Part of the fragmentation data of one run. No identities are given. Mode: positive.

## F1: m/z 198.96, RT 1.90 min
> 64.63[34%]
> 97.97[34%]
> 120.95[99%]
> 128.51[31%]
> 138.95[73%]
> 140.96[57%]
> 156.96[88%]
> 158.97[35%]
> 160.02[32%]
> 165.48[32%]
> 174.97[100%]
> 175.97[66%]
> 176.98[56%]
> 194.91[34%]

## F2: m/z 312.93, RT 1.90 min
> 140.91[27%]
> 206.90[23%]
> 209.39[25%]
> 225.64[29%]
> 234.96[23%]
> 250.28[30%]
> 254.87[24%]
> 258.90[23%]
> 265.41[34%]
> 276.91[100%]
> 290.99[27%]
> 294.92[44%]
> 295.93[33%]
> 296.92[27%]

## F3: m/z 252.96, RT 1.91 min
> 67.19[22%]
> 108.37[20%]
> 180.92[41%]
> 183.34[21%]
> 198.93[76%]
> 200.92[19%]
> 208.92[20%]
> 212.92[19%]
> 216.94[56%]
> 234.95[100%]
> 235.95[31%]
> 236.95[32%]
> 248.95[38%]
> 252.96[43%]

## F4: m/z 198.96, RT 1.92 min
> 45.28[30%]
> 84.19[30%]
> 107.37[28%]
> 116.37[30%]
> 120.94[30%]
> 134.95[28%]
> 138.95[56%]
> 156.96[100%]
> 157.96[29%]
> 158.96[55%]
> 162.63[30%]
> 174.97[80%]
> 188.96[30%]
> 194.99[35%]

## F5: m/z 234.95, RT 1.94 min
> 102.97[21%]
> 132.91[28%]
> 144.74[22%]
> 157.98[22%]
> 158.68[21%]
> 180.92[22%]
> 198.93[40%]
> 199.94[22%]
> 200.93[41%]
> 201.96[24%]
> 204.93[21%]
> 216.93[61%]
> 216.95[31%]
> 234.95[100%]

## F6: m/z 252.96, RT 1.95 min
> 99.99[18%]
> 122.42[21%]
> 128.95[21%]
> 140.91[19%]
> 174.52[22%]
> 180.92[29%]
> 187.94[19%]
> 198.92[67%]
> 200.92[19%]
> 208.43[19%]
> 216.94[66%]
> 229.90[19%]
> 234.95[100%]
> 252.95[70%]

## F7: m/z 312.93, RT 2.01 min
> 176.28[31%]
> 185.55[27%]
> 205.90[27%]
> 208.40[27%]
> 214.33[31%]
> 231.44[29%]
> 231.97[28%]
> 247.36[27%]
> 258.90[53%]
> 269.91[34%]
> 276.91[35%]
> 277.91[31%]
> 294.92[100%]
> 312.93[61%]

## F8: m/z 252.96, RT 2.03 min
> 92.29[28%]
> 172.97[19%]
> 180.92[39%]
> 198.93[72%]
> 199.93[29%]
> 200.92[48%]
> 216.94[72%]
> 219.93[19%]
> 234.95[100%]
> 235.93[37%]
> 236.95[33%]
> 240.92[20%]
> 252.92[20%]
> 252.96[24%]

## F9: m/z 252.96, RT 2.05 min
> 51.89[22%]
> 66.32[19%]
> 132.60[22%]
> 180.92[37%]
> 184.88[21%]
> 194.90[21%]
> 198.93[100%]
> 200.93[19%]
> 216.94[29%]
> 220.94[21%]
> 221.93[19%]
> 234.95[46%]
> 235.94[19%]
> 252.94[31%]

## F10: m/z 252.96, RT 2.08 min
> 65.70[17%]
> 134.99[17%]
> 156.97[29%]
> 191.43[16%]
> 198.93[66%]
> 200.92[25%]
> 208.92[24%]
> 216.94[41%]
> 217.94[19%]
> 218.93[24%]
> 234.95[100%]
> 234.99[27%]
> 235.94[36%]
> 252.95[20%]

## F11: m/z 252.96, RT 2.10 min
> 60.57[16%]
> 79.84[15%]
> 163.33[18%]
> 168.93[20%]
> 176.90[16%]
> 180.92[21%]
> 194.91[17%]
> 198.93[60%]
> 199.93[22%]
> 200.92[20%]
> 216.94[34%]
> 217.94[21%]
> 234.95[100%]
> 252.96[32%]

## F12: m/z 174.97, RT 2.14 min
> 49.64[24%]
> 50.05[24%]
> 59.92[23%]
> 93.38[26%]
> 108.96[25%]
> 117.95[25%]
> 120.94[26%]
> 127.35[26%]
> 136.95[32%]
> 138.95[40%]
> 140.96[42%]
> 141.78[27%]
> 156.96[100%]
> 174.97[49%]

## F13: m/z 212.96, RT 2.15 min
> 88.95[35%]
> 106.96[50%]
> 115.91[35%]
> 115.97[62%]
> 124.97[47%]
> 133.98[100%]
> 134.94[58%]
> 138.95[57%]
> 142.98[62%]
> 144.98[50%]
> 160.90[42%]
> 168.95[53%]
> 190.94[36%]
> 200.95[41%]

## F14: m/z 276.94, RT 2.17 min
> 101.95[40%]
> 116.92[44%]
> 120.83[35%]
> 134.94[36%]
> 135.93[35%]
> 158.93[44%]
> 162.94[39%]
> 171.96[43%]
> 184.91[40%]
> 198.94[40%]
> 216.94[100%]
> 218.96[39%]
> 236.97[39%]
> 251.91[43%]

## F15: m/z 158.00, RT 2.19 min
> 97.96[41%]
> 106.97[41%]
> 107.96[56%]
> 115.96[38%]
> 116.93[32%]
> 116.97[33%]
> 120.94[44%]
> 124.97[76%]
> 125.97[40%]
> 133.98[100%]
> 134.48[36%]
> 135.98[32%]
> 139.94[32%]
> 140.94[44%]

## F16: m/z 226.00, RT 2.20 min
> 45.42[28%]
> 79.16[28%]
> 93.97[35%]
> 104.19[31%]
> 120.71[30%]
> 120.95[37%]
> 136.94[32%]
> 138.96[30%]
> 139.96[27%]
> 156.98[27%]
> 166.96[100%]
> 174.99[48%]
> 184.45[30%]
> 193.97[39%]

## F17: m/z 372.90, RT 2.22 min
> 106.75[26%]
> 113.90[27%]
> 205.10[24%]
> 248.94[24%]
> 262.38[28%]
> 276.89[25%]
> 283.01[22%]
> 284.90[26%]
> 319.84[23%]
> 321.85[24%]
> 336.87[50%]
> 338.86[23%]
> 354.89[100%]
> 355.89[35%]

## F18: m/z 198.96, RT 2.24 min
> 62.46[33%]
> 92.11[34%]
> 116.93[28%]
> 120.95[42%]
> 122.95[61%]
> 128.87[28%]
> 138.95[94%]
> 140.95[28%]
> 144.45[29%]
> 156.96[100%]
> 170.97[36%]
> 174.97[52%]
> 175.97[79%]
> 176.98[34%]

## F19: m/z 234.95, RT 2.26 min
> 105.62[35%]
> 120.96[32%]
> 121.66[34%]
> 134.93[32%]
> 158.99[31%]
> 160.91[41%]
> 162.92[31%]
> 180.92[54%]
> 182.93[34%]
> 186.92[32%]
> 198.91[33%]
> 198.93[62%]
> 216.94[52%]
> 234.95[100%]

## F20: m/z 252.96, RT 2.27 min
> 97.92[17%]
> 111.69[17%]
> 140.92[17%]
> 173.97[19%]
> 177.90[19%]
> 180.93[24%]
> 198.93[100%]
> 199.93[20%]
> 200.91[24%]
> 200.93[22%]
> 216.85[19%]
> 216.94[48%]
> 234.95[51%]
> 252.95[21%]

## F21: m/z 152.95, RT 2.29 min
> 50.46[80%]
> 64.81[27%]
> 107.33[78%]
> 116.93[82%]
> 132.99[92%]
> 134.94[100%]
> 153.14[47%]
> 153.30[35%]

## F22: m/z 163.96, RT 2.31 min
> 73.10[48%]
> 88.95[51%]
> 115.97[84%]
> 124.98[62%]
> 125.48[51%]
> 127.93[51%]
> 133.98[50%]
> 134.48[61%]
> 134.94[50%]
> 134.97[46%]
> 142.98[100%]
> 144.99[48%]
> 145.48[49%]
> 146.96[50%]

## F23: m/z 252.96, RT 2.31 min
> 138.97[18%]
> 156.05[18%]
> 183.74[18%]
> 185.28[20%]
> 198.93[82%]
> 199.94[19%]
> 200.92[23%]
> 216.94[39%]
> 217.94[27%]
> 218.94[18%]
> 234.95[100%]
> 236.95[35%]
> 239.94[20%]
> 252.96[44%]

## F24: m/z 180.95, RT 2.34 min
> 97.97[25%]
> 110.98[23%]
> 113.97[35%]
> 118.94[38%]
> 130.99[28%]
> 131.98[15%]
> 134.95[100%]
> 135.00[33%]
> 136.88[15%]
> 143.07[23%]
> 157.95[40%]
> 164.10[15%]
> 170.96[35%]
> 176.98[35%]

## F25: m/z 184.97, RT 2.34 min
> 93.23[32%]
> 97.96[35%]
> 98.46[36%]
> 106.96[100%]
> 115.97[37%]
> 124.97[90%]
> 130.89[32%]
> 133.98[69%]
> 134.49[35%]
> 134.98[90%]
> 135.98[69%]
> 142.98[64%]
> 143.49[35%]
> 158.11[34%]

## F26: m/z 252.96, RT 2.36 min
> 128.98[26%]
> 156.77[21%]
> 180.91[25%]
> 198.93[90%]
> 200.93[19%]
> 210.92[25%]
> 216.94[89%]
> 218.94[24%]
> 222.08[19%]
> 234.95[100%]
> 235.95[20%]
> 239.93[19%]
> 250.91[22%]
> 252.96[45%]

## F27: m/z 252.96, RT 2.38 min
> 104.11[25%]
> 154.31[20%]
> 158.92[19%]
> 174.99[23%]
> 180.92[40%]
> 198.93[67%]
> 199.92[18%]
> 205.76[21%]
> 216.93[60%]
> 216.94[31%]
> 224.92[20%]
> 234.95[100%]
> 235.96[20%]
> 252.96[30%]

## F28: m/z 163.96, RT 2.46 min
> 106.96[28%]
> 112.08[26%]
> 115.97[61%]
> 116.93[25%]
> 116.97[39%]
> 122.02[21%]
> 122.98[31%]
> 124.98[32%]
> 133.98[100%]
> 134.94[28%]
> 138.96[28%]
> 142.98[30%]
> 156.96[23%]
> 163.95[39%]

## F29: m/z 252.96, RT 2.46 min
> 70.19[20%]
> 101.71[19%]
> 119.75[22%]
> 129.15[19%]
> 149.91[21%]
> 180.92[40%]
> 185.92[19%]
> 198.93[78%]
> 200.93[29%]
> 216.94[64%]
> 218.94[33%]
> 234.95[100%]
> 236.95[43%]
> 252.95[28%]

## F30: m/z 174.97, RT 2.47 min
> 51.58[31%]
> 98.46[26%]
> 110.79[26%]
> 116.98[26%]
> 119.00[35%]
> 122.95[27%]
> 134.94[25%]
> 138.95[65%]
> 138.98[36%]
> 143.99[33%]
> 156.96[100%]
> 158.97[27%]
> 161.98[32%]
> 174.97[45%]

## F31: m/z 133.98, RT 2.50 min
> 88.95[40%]
> 97.95[11%]
> 106.98[57%]
> 116.28[17%]
> 116.93[53%]
> 118.64[14%]
> 124.97[100%]
> 133.98[45%]

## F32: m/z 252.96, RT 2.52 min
> 67.42[24%]
> 180.92[31%]
> 195.42[24%]
> 198.93[84%]
> 199.93[22%]
> 201.94[24%]
> 204.42[30%]
> 213.94[23%]
> 216.94[68%]
> 229.91[22%]
> 232.41[24%]
> 234.95[100%]
> 240.02[27%]
> 252.94[32%]

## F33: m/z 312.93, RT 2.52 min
> 107.09[24%]
> 163.32[29%]
> 212.91[22%]
> 230.94[28%]
> 237.93[27%]
> 242.92[26%]
> 246.90[23%]
> 253.86[27%]
> 258.90[33%]
> 269.91[33%]
> 276.91[100%]
> 278.90[28%]
> 282.38[25%]
> 294.92[75%]

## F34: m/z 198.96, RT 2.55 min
> 64.77[34%]
> 120.96[69%]
> 122.95[62%]
> 130.97[31%]
> 134.94[46%]
> 138.96[70%]
> 140.96[49%]
> 150.96[29%]
> 152.97[31%]
> 156.53[31%]
> 156.97[76%]
> 174.92[32%]
> 174.97[100%]
> 175.97[41%]

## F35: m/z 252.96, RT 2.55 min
> 84.33[23%]
> 106.29[24%]
> 156.97[28%]
> 163.97[20%]
> 178.92[22%]
> 180.92[24%]
> 184.44[21%]
> 188.64[23%]
> 198.92[67%]
> 200.93[26%]
> 216.94[61%]
> 234.95[100%]
> 236.96[34%]
> 252.95[29%]

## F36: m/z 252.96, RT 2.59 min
> 115.32[17%]
> 132.91[19%]
> 170.02[17%]
> 173.47[17%]
> 180.92[56%]
> 183.91[34%]
> 194.93[20%]
> 196.92[20%]
> 198.93[54%]
> 208.92[38%]
> 216.94[36%]
> 234.95[100%]
> 239.91[20%]
> 247.92[18%]

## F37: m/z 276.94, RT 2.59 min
> 62.55[39%]
> 108.42[38%]
> 144.11[38%]
> 180.92[41%]
> 198.93[73%]
> 202.94[40%]
> 230.92[50%]
> 234.96[100%]
> 235.73[47%]
> 236.95[43%]
> 242.91[38%]
> 243.94[45%]
> 246.93[38%]
> 266.94[59%]

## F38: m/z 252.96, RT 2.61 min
> 134.94[13%]
> 173.94[13%]
> 194.91[12%]
> 198.93[54%]
> 208.92[14%]
> 216.94[57%]
> 217.93[31%]
> 218.94[18%]
> 218.96[12%]
> 234.95[100%]
> 234.99[17%]
> 236.91[12%]
> 236.95[21%]
> 252.95[22%]

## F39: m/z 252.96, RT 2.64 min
> 70.73[17%]
> 120.95[28%]
> 167.92[22%]
> 180.93[17%]
> 198.93[68%]
> 208.93[21%]
> 209.39[17%]
> 216.94[36%]
> 218.93[18%]
> 221.93[17%]
> 234.95[100%]
> 235.95[27%]
> 236.94[26%]
> 252.96[18%]

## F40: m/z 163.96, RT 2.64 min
> 97.96[44%]
> 106.96[34%]
> 115.96[100%]
> 118.05[20%]
> 124.97[45%]
> 125.47[49%]
> 125.96[23%]
> 126.97[25%]
> 133.98[37%]
> 134.49[37%]
> 134.94[36%]
> 134.98[42%]
> 142.99[49%]
> 154.96[37%]

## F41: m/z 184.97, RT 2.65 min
> 88.95[32%]
> 108.96[32%]
> 113.96[39%]
> 115.97[33%]
> 116.47[66%]
> 124.97[32%]
> 127.94[35%]
> 133.98[100%]
> 134.98[54%]
> 136.49[40%]
> 136.95[37%]
> 143.48[31%]
> 144.98[31%]
> 172.96[31%]

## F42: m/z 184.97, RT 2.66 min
> 88.95[28%]
> 89.45[31%]
> 97.93[28%]
> 97.96[50%]
> 106.96[76%]
> 115.97[28%]
> 124.97[71%]
> 125.47[29%]
> 133.98[100%]
> 134.94[51%]
> 136.94[28%]
> 142.98[27%]
> 143.99[31%]
> 158.97[27%]

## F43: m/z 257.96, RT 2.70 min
> 106.96[49%]
> 112.93[51%]
> 142.98[53%]
> 158.94[52%]
> 181.41[49%]
> 195.91[50%]
> 198.01[49%]
> 198.91[83%]
> 200.92[64%]
> 216.93[100%]
> 229.91[56%]
> 230.88[50%]
> 234.94[85%]
> 234.97[52%]

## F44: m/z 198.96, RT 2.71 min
> 56.68[20%]
> 58.37[20%]
> 62.14[19%]
> 110.83[22%]
> 138.95[100%]
> 139.95[21%]
> 153.95[23%]
> 156.96[52%]
> 157.95[22%]
> 158.97[20%]
> 174.98[53%]
> 176.97[22%]
> 180.06[20%]
> 182.93[20%]

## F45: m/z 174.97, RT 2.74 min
> 107.98[37%]
> 115.97[33%]
> 122.95[34%]
> 124.97[34%]
> 133.94[34%]
> 133.98[39%]
> 134.48[66%]
> 135.50[40%]
> 138.95[100%]
> 140.96[34%]
> 152.95[41%]
> 155.90[37%]
> 156.96[72%]
> 174.97[70%]

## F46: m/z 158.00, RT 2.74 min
> 63.38[21%]
> 88.95[26%]
> 89.95[21%]
> 97.96[26%]
> 98.46[25%]
> 106.96[26%]
> 116.98[24%]
> 124.98[41%]
> 125.97[23%]
> 126.97[20%]
> 133.98[100%]
> 134.94[36%]
> 142.98[30%]
> 152.95[39%]

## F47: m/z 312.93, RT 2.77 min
> 96.09[20%]
> 124.36[19%]
> 186.96[24%]
> 193.01[23%]
> 251.91[28%]
> 258.90[38%]
> 260.90[24%]
> 263.88[26%]
> 276.90[100%]
> 278.91[21%]
> 286.90[24%]
> 293.41[23%]
> 294.93[34%]
> 296.92[28%]

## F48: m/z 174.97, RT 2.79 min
> 52.80[30%]
> 75.73[37%]
> 89.02[34%]
> 118.93[36%]
> 124.14[41%]
> 128.85[36%]
> 132.00[32%]
> 138.95[70%]
> 139.95[32%]
> 140.97[38%]
> 152.96[49%]
> 156.96[100%]
> 164.45[36%]
> 174.97[94%]

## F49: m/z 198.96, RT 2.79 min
> 51.33[29%]
> 55.88[25%]
> 93.61[26%]
> 120.95[54%]
> 120.97[31%]
> 122.95[28%]
> 134.94[28%]
> 138.95[100%]
> 140.96[56%]
> 148.95[32%]
> 156.96[61%]
> 158.96[25%]
> 174.98[76%]
> 176.98[35%]

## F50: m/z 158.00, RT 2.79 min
> 88.95[21%]
> 90.95[25%]
> 106.96[22%]
> 107.47[26%]
> 107.97[23%]
> 115.97[98%]
> 120.48[26%]
> 120.92[21%]
> 124.97[32%]
> 133.98[100%]
> 134.94[42%]
> 134.97[28%]
> 142.99[27%]
> 143.49[22%]

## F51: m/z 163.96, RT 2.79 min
> 97.96[64%]
> 106.96[100%]
> 116.46[58%]
> 124.97[70%]
> 124.98[58%]
> 126.47[50%]
> 133.98[46%]
> 134.65[52%]
> 136.95[57%]
> 139.07[52%]
> 141.01[46%]
> 142.99[64%]
> 145.95[62%]
> 163.96[59%]

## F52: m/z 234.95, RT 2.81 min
> 95.45[42%]
> 128.24[47%]
> 133.98[38%]
> 150.92[37%]
> 155.92[38%]
> 156.96[44%]
> 156.98[39%]
> 170.97[46%]
> 180.92[69%]
> 184.97[53%]
> 198.93[96%]
> 216.94[73%]
> 217.93[39%]
> 234.95[100%]

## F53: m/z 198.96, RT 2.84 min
> 101.68[51%]
> 116.93[42%]
> 129.53[46%]
> 138.95[60%]
> 140.97[50%]
> 156.96[69%]
> 156.97[58%]
> 158.97[81%]
> 170.96[42%]
> 174.99[100%]
> 176.98[77%]
> 188.98[41%]
> 192.98[50%]
> 198.95[42%]

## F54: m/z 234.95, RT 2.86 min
> 133.90[27%]
> 133.98[33%]
> 146.96[29%]
> 150.91[35%]
> 161.41[37%]
> 168.92[42%]
> 180.92[49%]
> 198.93[38%]
> 207.42[28%]
> 208.92[48%]
> 216.94[43%]
> 217.94[41%]
> 230.93[27%]
> 234.95[100%]

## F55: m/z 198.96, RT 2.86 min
> 61.49[59%]
> 109.00[47%]
> 116.93[55%]
> 122.95[51%]
> 126.01[47%]
> 138.96[40%]
> 140.96[66%]
> 150.96[42%]
> 156.96[100%]
> 158.97[66%]
> 159.02[42%]
> 174.97[96%]
> 176.98[68%]
> 194.93[41%]

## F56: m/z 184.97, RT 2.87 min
> 88.95[46%]
> 97.96[24%]
> 106.96[32%]
> 115.97[68%]
> 116.47[26%]
> 120.95[20%]
> 124.82[21%]
> 124.98[58%]
> 133.98[100%]
> 142.98[22%]
> 143.48[41%]
> 143.99[23%]
> 145.95[26%]
> 179.94[21%]

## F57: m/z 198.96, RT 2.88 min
> 104.10[35%]
> 106.99[42%]
> 120.95[48%]
> 122.95[56%]
> 125.97[36%]
> 134.94[77%]
> 138.95[95%]
> 138.97[49%]
> 139.97[53%]
> 156.96[84%]
> 157.96[39%]
> 158.96[39%]
> 174.97[100%]
> 176.98[61%]

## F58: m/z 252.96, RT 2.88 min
> 104.61[28%]
> 174.19[37%]
> 187.91[28%]
> 198.93[100%]
> 198.97[28%]
> 200.92[35%]
> 216.93[38%]
> 218.93[34%]
> 234.95[82%]
> 234.99[27%]
> 235.95[38%]
> 236.95[29%]
> 247.91[31%]
> 252.95[35%]

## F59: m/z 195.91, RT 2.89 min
> 53.86[49%]
> 64.11[46%]
> 77.83[42%]
> 109.01[47%]
> 110.14[48%]
> 120.82[42%]
> 120.94[100%]
> 127.94[54%]
> 128.94[46%]
> 134.94[44%]
> 138.96[42%]
> 156.96[47%]
> 174.98[61%]
> 192.97[50%]

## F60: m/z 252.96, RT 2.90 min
> 113.84[27%]
> 138.96[32%]
> 180.92[31%]
> 180.94[30%]
> 194.91[30%]
> 198.93[100%]
> 200.93[40%]
> 200.95[24%]
> 208.92[33%]
> 216.94[87%]
> 234.95[96%]
> 235.94[26%]
> 235.96[35%]
> 252.95[36%]

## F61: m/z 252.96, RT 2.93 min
> 54.77[24%]
> 104.47[24%]
> 150.96[28%]
> 176.90[24%]
> 180.92[43%]
> 190.45[24%]
> 198.89[25%]
> 198.93[66%]
> 199.82[23%]
> 199.92[39%]
> 216.94[71%]
> 234.95[100%]
> 240.93[23%]
> 252.96[43%]

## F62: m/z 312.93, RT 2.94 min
> 82.96[26%]
> 170.98[24%]
> 191.94[24%]
> 230.94[29%]
> 240.19[25%]
> 251.92[33%]
> 258.90[67%]
> 260.89[34%]
> 269.92[35%]
> 276.90[92%]
> 281.96[34%]
> 286.90[24%]
> 294.92[100%]
> 312.93[27%]

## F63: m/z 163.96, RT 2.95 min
> 62.94[33%]
> 68.29[34%]
> 78.62[38%]
> 88.95[35%]
> 97.96[34%]
> 107.46[31%]
> 115.97[100%]
> 116.93[44%]
> 118.92[31%]
> 133.98[39%]
> 134.47[33%]
> 142.98[34%]
> 146.95[33%]
> 163.96[35%]

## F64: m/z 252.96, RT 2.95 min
> 147.27[19%]
> 148.92[20%]
> 198.93[49%]
> 201.95[20%]
> 208.92[27%]
> 216.94[54%]
> 217.94[31%]
> 218.93[31%]
> 234.95[100%]
> 235.95[25%]
> 236.94[22%]
> 240.44[21%]
> 252.96[24%]
> 253.00[20%]

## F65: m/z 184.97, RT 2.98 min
> 91.05[28%]
> 97.95[26%]
> 97.97[42%]
> 106.96[51%]
> 113.02[27%]
> 115.97[56%]
> 116.93[46%]
> 124.97[30%]
> 133.98[53%]
> 135.94[29%]
> 136.95[26%]
> 142.99[100%]
> 143.48[29%]
> 172.97[29%]

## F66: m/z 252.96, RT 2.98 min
> 94.10[14%]
> 159.03[14%]
> 180.92[19%]
> 184.32[13%]
> 198.93[42%]
> 199.43[15%]
> 200.92[22%]
> 204.05[13%]
> 216.94[32%]
> 230.93[13%]
> 234.95[100%]
> 238.90[14%]
> 239.94[14%]
> 252.95[21%]

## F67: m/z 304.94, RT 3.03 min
> 135.89[53%]
> 159.03[39%]
> 198.42[50%]
> 207.89[46%]
> 209.87[44%]
> 211.63[71%]
> 225.90[42%]
> 227.88[62%]
> 242.90[44%]
> 244.94[38%]
> 250.92[45%]
> 260.93[54%]
> 263.91[100%]
> 264.89[39%]

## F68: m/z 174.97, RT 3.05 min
> 85.31[37%]
> 90.98[37%]
> 115.97[39%]
> 120.95[37%]
> 122.95[45%]
> 124.98[78%]
> 133.98[43%]
> 138.95[93%]
> 155.98[36%]
> 156.96[100%]
> 158.97[65%]
> 172.97[48%]
> 174.97[85%]
> 174.99[60%]

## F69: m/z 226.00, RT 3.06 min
> 101.96[22%]
> 104.95[26%]
> 110.15[18%]
> 120.95[31%]
> 121.09[19%]
> 138.93[19%]
> 138.96[100%]
> 156.98[58%]
> 158.98[31%]
> 169.91[13%]
> 174.98[28%]
> 184.97[43%]
> 185.97[20%]
> 208.93[24%]

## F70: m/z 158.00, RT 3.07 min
> 52.22[45%]
> 80.16[48%]
> 88.95[41%]
> 97.96[47%]
> 98.96[47%]
> 107.46[41%]
> 115.97[41%]
> 116.93[55%]
> 116.98[43%]
> 124.98[100%]
> 133.98[86%]
> 134.94[49%]
> 142.98[44%]
> 143.98[77%]

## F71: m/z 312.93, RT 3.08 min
> 62.66[31%]
> 94.22[25%]
> 109.05[31%]
> 224.89[38%]
> 229.95[37%]
> 235.96[26%]
> 247.88[30%]
> 258.90[54%]
> 260.89[26%]
> 275.41[37%]
> 276.91[61%]
> 282.92[26%]
> 294.92[100%]
> 295.92[42%]

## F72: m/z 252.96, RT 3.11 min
> 99.98[25%]
> 129.01[23%]
> 134.94[23%]
> 136.07[23%]
> 142.43[25%]
> 163.43[25%]
> 198.93[76%]
> 199.93[63%]
> 200.93[28%]
> 203.92[28%]
> 216.94[55%]
> 232.41[23%]
> 234.95[100%]
> 252.96[34%]

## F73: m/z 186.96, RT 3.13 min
> 96.25[47%]
> 98.96[49%]
> 99.96[45%]
> 115.97[50%]
> 118.94[45%]
> 123.00[38%]
> 124.98[100%]
> 125.48[43%]
> 133.97[65%]
> 134.98[45%]
> 137.94[46%]
> 138.96[48%]
> 140.96[46%]
> 170.96[38%]

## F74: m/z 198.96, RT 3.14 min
> 59.61[20%]
> 120.95[20%]
> 122.95[66%]
> 134.94[40%]
> 135.96[19%]
> 138.96[59%]
> 140.96[47%]
> 150.95[21%]
> 156.96[25%]
> 158.97[29%]
> 168.97[23%]
> 174.97[100%]
> 176.98[62%]
> 192.98[36%]

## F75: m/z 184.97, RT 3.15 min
> 88.95[41%]
> 106.96[31%]
> 108.96[32%]
> 115.97[89%]
> 116.47[29%]
> 121.97[39%]
> 124.97[73%]
> 131.53[31%]
> 133.96[29%]
> 133.98[100%]
> 134.48[29%]
> 134.97[34%]
> 138.97[29%]
> 154.95[33%]

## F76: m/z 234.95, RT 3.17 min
> 49.58[30%]
> 55.04[30%]
> 132.17[30%]
> 161.95[34%]
> 164.93[29%]
> 168.93[29%]
> 174.74[33%]
> 198.93[100%]
> 199.93[28%]
> 200.89[29%]
> 213.94[34%]
> 216.94[63%]
> 222.94[28%]
> 234.95[51%]

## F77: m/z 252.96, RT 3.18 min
> 92.21[17%]
> 176.89[19%]
> 178.92[18%]
> 181.41[23%]
> 193.93[21%]
> 198.93[35%]
> 200.92[29%]
> 208.43[19%]
> 208.93[26%]
> 216.94[64%]
> 218.89[19%]
> 234.95[100%]
> 234.98[29%]
> 235.96[21%]

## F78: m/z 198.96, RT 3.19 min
> 89.42[25%]
> 120.94[24%]
> 120.95[66%]
> 122.95[66%]
> 134.94[50%]
> 136.53[24%]
> 138.46[25%]
> 138.95[100%]
> 140.95[40%]
> 156.96[62%]
> 158.97[26%]
> 174.98[45%]
> 175.97[33%]
> 176.98[44%]

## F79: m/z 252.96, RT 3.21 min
> 135.59[32%]
> 174.87[28%]
> 180.93[42%]
> 180.96[29%]
> 182.94[28%]
> 183.91[28%]
> 198.93[100%]
> 200.94[28%]
> 216.94[85%]
> 216.97[39%]
> 221.68[27%]
> 234.95[85%]
> 236.95[54%]
> 252.95[81%]

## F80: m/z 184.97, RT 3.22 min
> 54.90[32%]
> 68.97[32%]
> 88.95[47%]
> 97.96[30%]
> 106.96[38%]
> 115.97[46%]
> 116.97[27%]
> 124.97[61%]
> 133.98[100%]
> 142.98[44%]
> 143.49[27%]
> 145.49[33%]
> 163.96[33%]
> 174.98[27%]

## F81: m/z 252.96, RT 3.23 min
> 68.03[26%]
> 89.18[25%]
> 170.02[27%]
> 178.93[28%]
> 180.91[32%]
> 188.05[28%]
> 194.10[30%]
> 198.16[31%]
> 198.93[64%]
> 200.94[26%]
> 216.94[81%]
> 218.94[27%]
> 234.95[100%]
> 235.93[39%]

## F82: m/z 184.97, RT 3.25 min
> 49.09[35%]
> 89.45[39%]
> 106.96[32%]
> 115.97[62%]
> 124.98[38%]
> 126.98[36%]
> 133.99[37%]
> 134.94[60%]
> 134.97[37%]
> 135.95[33%]
> 142.99[100%]
> 143.98[64%]
> 145.95[37%]
> 151.93[34%]

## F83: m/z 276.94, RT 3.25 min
> 48.84[29%]
> 90.23[37%]
> 105.92[31%]
> 129.25[31%]
> 134.94[45%]
> 152.98[30%]
> 170.96[30%]
> 187.11[28%]
> 201.92[29%]
> 215.93[30%]
> 216.94[100%]
> 231.44[39%]
> 234.96[66%]
> 234.99[37%]

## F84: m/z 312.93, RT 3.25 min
> 155.09[35%]
> 204.87[41%]
> 215.88[35%]
> 225.41[42%]
> 232.88[40%]
> 258.90[33%]
> 260.89[52%]
> 260.91[32%]
> 269.92[50%]
> 276.90[59%]
> 280.99[31%]
> 288.89[33%]
> 294.91[100%]
> 296.92[60%]

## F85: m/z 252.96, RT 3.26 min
> 83.66[18%]
> 127.94[17%]
> 138.96[17%]
> 156.98[30%]
> 174.52[16%]
> 182.89[19%]
> 198.92[75%]
> 216.94[100%]
> 218.94[20%]
> 230.92[19%]
> 230.95[20%]
> 234.95[88%]
> 237.89[17%]
> 240.96[19%]

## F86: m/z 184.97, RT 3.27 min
> 88.96[34%]
> 106.96[34%]
> 111.92[30%]
> 115.97[36%]
> 118.94[35%]
> 124.97[67%]
> 125.98[33%]
> 126.47[32%]
> 131.07[36%]
> 133.98[100%]
> 134.48[34%]
> 134.96[31%]
> 142.98[91%]
> 161.91[30%]

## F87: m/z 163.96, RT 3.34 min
> 50.24[53%]
> 97.01[48%]
> 97.96[56%]
> 115.97[100%]
> 116.96[61%]
> 124.97[77%]
> 125.97[51%]
> 133.51[52%]
> 134.03[37%]
> 134.94[31%]
> 136.94[43%]
> 141.96[28%]
> 143.99[59%]
> 163.96[41%]

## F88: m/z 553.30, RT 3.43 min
> 127.08[62%]
> 129.10[86%]
> 155.08[59%]
> 226.12[40%]
> 249.14[38%]
> 268.13[53%]
> 325.14[49%]
> 382.71[100%]
> 387.86[38%]
> 405.83[48%]
> 431.79[41%]
> 496.44[40%]
> 497.28[48%]
> 536.27[44%]

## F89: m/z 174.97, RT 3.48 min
> 116.98[36%]
> 124.97[38%]
> 133.94[39%]
> 134.48[37%]
> 134.94[55%]
> 136.93[34%]
> 138.95[78%]
> 138.97[37%]
> 139.95[36%]
> 140.96[34%]
> 141.71[37%]
> 156.96[82%]
> 158.97[34%]
> 174.97[100%]

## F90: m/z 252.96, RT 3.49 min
> 105.42[16%]
> 156.97[16%]
> 163.90[15%]
> 175.93[15%]
> 180.92[22%]
> 198.93[73%]
> 200.93[27%]
> 214.96[18%]
> 216.94[44%]
> 218.93[16%]
> 234.95[100%]
> 236.95[30%]
> 252.95[30%]
> 252.98[18%]

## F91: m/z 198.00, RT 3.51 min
> 53.63[27%]
> 69.50[25%]
> 109.48[22%]
> 116.93[23%]
> 122.95[27%]
> 126.26[23%]
> 134.94[32%]
> 138.95[55%]
> 140.96[41%]
> 156.97[40%]
> 174.97[100%]
> 175.00[24%]
> 176.98[46%]
> 192.01[24%]

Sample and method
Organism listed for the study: Actinomyces
Instrument: maXis
Study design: Fractions of extracts from 39 marine-derived actinomycete bacterial strains were analysed by LC-MS for natural product discovery. Solvent blanks are interspersed between samples. No experimental comparison is designed.
Title: ICBG Stuffs Upload
Tags: proteomics
